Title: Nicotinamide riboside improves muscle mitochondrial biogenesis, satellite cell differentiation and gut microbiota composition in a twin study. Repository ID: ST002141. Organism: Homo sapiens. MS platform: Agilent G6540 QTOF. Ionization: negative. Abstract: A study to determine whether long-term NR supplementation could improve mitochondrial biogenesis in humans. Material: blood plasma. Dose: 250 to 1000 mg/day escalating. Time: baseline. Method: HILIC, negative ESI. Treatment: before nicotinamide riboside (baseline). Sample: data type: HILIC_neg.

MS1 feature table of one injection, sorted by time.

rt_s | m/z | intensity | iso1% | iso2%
524 | 226.993 | 7.9e2 | - | -
525 | 482.991 | 9.2e2 | - | -
527 | 341.003 | 9.3e2 | - | -
527 | 400.991 | 7.9e2 | - | -
528 | 415.001 | 8.2e2 | - | -
529 | 432.995 | 8.6e2 | - | -
529 | 418.994 | 8.5e2 | - | -
529 | 450.996 | 9.3e2 | - | -
530 | 492.995 | 8.8e2 | - | -
531 | 554.999 | 8.7e2 | - | -
532 | 430.999 | 1.0e3 | - | -
532 | 306.996 | 9.0e2 | - | -
532 | 360.995 | 8.8e2 | - | -
532 | 538.996 | 9.5e2 | - | -
532 | 510.994 | 8.5e2 | - | -
533 | 402.994 | 8.5e2 | - | -
533 | 259.002 | 7.9e2 | - | -
534 | 294.986 | 1.1e3 | - | -
534 | 314.991 | 9.0e2 | - | -
534 | 374.991 | 9.9e2 | - | -
536 | 487.002 | 8.2e2 | - | -
537 | 438.998 | 1.0e3 | - | -
537 | 519.006 | 1.0e3 | - | -
537 | 535.002 | 8.2e2 | - | -
538 | 498.989 | 8.6e2 | - | -
538 | 470.998 | 8.3e2 | - | -
538 | 631.003 | 8.1e2 | - | -
539 | 400.992 | 8.3e2 | - | -
540 | 550.992 | 9.1e2 | - | -
540 | 516.997 | 9.3e2 | - | -
541 | 440.998 | 9.7e2 | - | -
541 | 432.990 | 9.0e2 | - | -
541 | 548.999 | 8.0e2 | - | -
542 | 565.000 | 8.6e2 | - | -
542 | 244.988 | 8.6e2 | - | -
542 | 528.998 | 9.1e2 | - | -
542 | 552.998 | 8.9e2 | - | -
542 | 454.993 | 8.2e2 | - | -
542 | 296.998 | 8.1e2 | - | -
543 | 428.999 | 8.0e2 | - | -
543 | 619.000 | 9.1e2 | - | -
544 | 761.002 | 9.0e2 | - | -
545 | 408.993 | 1.2e3 | - | -
545 | 244.987 | 1.1e3 | - | -
545 | 488.996 | 8.0e2 | - | -
546 | 523.000 | 8.5e2 | - | -
546 | 268.987 | 1.1e3 | - | -
546 | 424.995 | 9.3e2 | - | -
547 | 358.996 | 1.2e3 | - | -
547 | 318.983 | 8.7e2 | - | -
547 | 461.000 | 7.9e2 | - | -
548 | 540.995 | 8.0e2 | - | -
548 | 388.988 | 8.0e2 | - | -
549 | 478.998 | 8.0e2 | - | -
550 | 504.997 | 1.0e3 | - | -
550 | 432.994 | 8.5e2 | - | -
550 | 180.989 | 8.4e2 | - | -
551 | 384.992 | 9.1e2 | - | -
551 | 582.998 | 9.4e2 | - | -
551 | 509.003 | 8.1e2 | - | -
552 | 356.997 | 1.2e3 | - | -
553 | 440.998 | 1.0e3 | - | -
553 | 316.990 | 9.4e2 | - | -
554 | 326.994 | 9.1e2 | - | -
554 | 306.999 | 8.5e2 | - | -
554 | 490.997 | 8.1e2 | - | -
554 | 438.992 | 8.0e2 | - | -
555 | 468.994 | 9.7e2 | - | -
556 | 669.003 | 9.2e2 | - | -
556 | 474.993 | 7.9e2 | - | -
556 | 296.998 | 1.1e3 | - | -
556 | 470.999 | 9.0e2 | - | -
557 | 342.992 | 8.5e2 | - | -
557 | 502.996 | 8.3e2 | - | -
558 | 404.993 | 8.9e2 | - | -
558 | 458.988 | 7.9e2 | - | -
559 | 268.987 | 9.7e2 | - | -
559 | 420.996 | 9.4e2 | - | -
559 | 616.996 | 8.1e2 | - | -
560 | 473.001 | 1.0e3 | - | -
560 | 368.996 | 9.1e2 | - | -
560 | 538.996 | 8.2e2 | - | -
560 | 410.995 | 8.2e2 | - | -
561 | 547.003 | 8.9e2 | - | -
562 | 584.994 | 9.8e2 | - | -
562 | 472.993 | 8.1e2 | - | -
562 | 729.004 | 7.9e2 | - | -
562 | 321.000 | 8.6e2 | - | -
562 | 604.996 | 8.0e2 | - | -
563 | 340.996 | 8.3e2 | - | -
564 | 467.000 | 8.1e2 | - | -
564 | 643.001 | 8.4e2 | - | -
564 | 426.989 | 8.2e2 | - | -
566 | 450.993 | 1.0e3 | - | -
566 | 589.005 | 8.4e2 | - | -
566 | 488.994 | 8.2e2 | - | -
567 | 418.993 | 1.1e3 | - | -
567 | 456.994 | 1.0e3 | - | -
567 | 370.995 | 1.0e3 | - | -
567 | 440.996 | 8.4e2 | - | -
567 | 454.999 | 8.1e2 | - | -
567 | 376.989 | 9.3e2 | - | -
568 | 504.996 | 8.1e2 | - | -
568 | 446.992 | 8.9e2 | - | -
568 | 318.986 | 8.6e2 | - | -
569 | 679.005 | 9.4e2 | - | -
570 | 546.993 | 8.9e2 | - | -
570 | 462.999 | 8.6e2 | - | -
571 | 1033.979 | 9.6e2 | - | -
572 | 292.989 | 9.0e2 | - | -
572 | 587.000 | 8.4e2 | - | -
572 | 368.991 | 7.9e2 | - | -
573 | 356.994 | 1.2e3 | - | -
573 | 434.987 | 1.0e3 | - | -
573 | 482.998 | 8.4e2 | - | -
573 | 226.996 | 8.2e2 | - | -
573 | 412.999 | 7.9e2 | - | -
573 | 468.995 | 9.2e2 | - | -
573 | 452.999 | 8.3e2 | - | -
573 | 436.991 | 8.2e2 | - | -
573 | 598.996 | 7.9e2 | - | -
574 | 362.996 | 8.7e2 | - | -
574 | 532.996 | 7.9e2 | - | -
575 | 441.000 | 8.5e2 | - | -
575 | 474.998 | 9.3e2 | - | -
576 | 517.003 | 9.5e2 | - | -
576 | 455.006 | 8.0e2 | - | -
576 | 523.000 | 1.0e3 | - | -
578 | 566.998 | 9.3e2 | - | -
578 | 457.001 | 8.4e2 | - | -
578 | 472.997 | 9.0e2 | - | -
578 | 462.994 | 8.5e2 | - | -
578 | 522.993 | 7.9e2 | - | -
579 | 379.000 | 8.4e2 | - | -
579 | 318.984 | 9.6e2 | - | -
580 | 470.995 | 9.7e2 | - | -
580 | 484.999 | 8.6e2 | - | -
581 | 430.999 | 9.2e2 | - | -
581 | 432.994 | 8.9e2 | - | -
581 | 504.995 | 8.4e2 | - | -
581 | 540.998 | 8.0e2 | - | -
582 | 382.994 | 8.0e2 | - | -
582 | 466.996 | 8.8e2 | - | -
582 | 618.996 | 8.3e2 | - | -
582 | 388.997 | 8.0e2 | - | -
583 | 280.983 | 9.6e2 | - | -
583 | 362.988 | 8.5e2 | - | -
583 | 338.993 | 8.4e2 | - | -
583 | 424.988 | 8.4e2 | - | -
584 | 374.991 | 1.2e3 | - | -
584 | 336.992 | 1.0e3 | - | -
584 | 718.995 | 8.0e2 | - | -
584 | 308.998 | 1.0e3 | - | -
585 | 356.996 | 1.1e3 | - | -
585 | 488.997 | 8.6e2 | - | -
585 | 536.995 | 7.9e2 | - | -
586 | 569.002 | 8.6e2 | - | -
586 | 416.997 | 7.9e2 | - | -
587 | 294.987 | 9.7e2 | - | -
587 | 492.997 | 9.3e2 | - | -
589 | 518.992 | 8.4e2 | - | -
589 | 376.995 | 8.1e2 | - | -
589 | 144.992 | 1.1e3 | - | -
589 | 396.994 | 9.6e2 | - | -
589 | 376.990 | 9.0e2 | - | -
589 | 342.990 | 8.1e2 | - | -
589 | 256.987 | 8.0e2 | - | -
590 | 324.995 | 1.1e3 | - | -
590 | 510.995 | 8.1e2 | - | -
590 | 620.992 | 7.9e2 | - | -
591 | 400.985 | 8.4e2 | - | -
592 | 506.994 | 8.5e2 | - | -
592 | 526.993 | 8.5e2 | - | -
592 | 442.994 | 8.4e2 | - | -
592 | 346.994 | 8.2e2 | - | -
592 | 508.996 | 8.2e2 | - | -
592 | 468.992 | 8.7e2 | - | -
593 | 658.999 | 8.2e2 | - | -
593 | 418.994 | 1.0e3 | - | -
593 | 422.995 | 8.6e2 | - | -
594 | 480.996 | 8.4e2 | - | -
595 | 584.996 | 1.0e3 | - | -
595 | 350.992 | 9.1e2 | - | -
595 | 326.994 | 8.4e2 | - | -
595 | 447.000 | 8.2e2 | - | -
596 | 218.989 | 1.1e3 | - | -
597 | 428.996 | 9.1e2 | - | -
598 | 300.993 | 9.0e2 | - | -
598 | 374.992 | 9.7e2 | - | -
598 | 404.998 | 8.1e2 | - | -
599 | 432.997 | 9.0e2 | - | -
599 | 514.998 | 8.0e2 | - | -
600 | 450.992 | 8.1e2 | - | -
601 | 342.986 | 9.0e2 | - | -
601 | 438.998 | 8.2e2 | - | -
601 | 544.996 | 7.9e2 | - | -
601 | 554.999 | 8.7e2 | - | -
601 | 482.991 | 7.9e2 | - | -
602 | 665.000 | 8.5e2 | - | -
602 | 760.998 | 8.2e2 | - | -
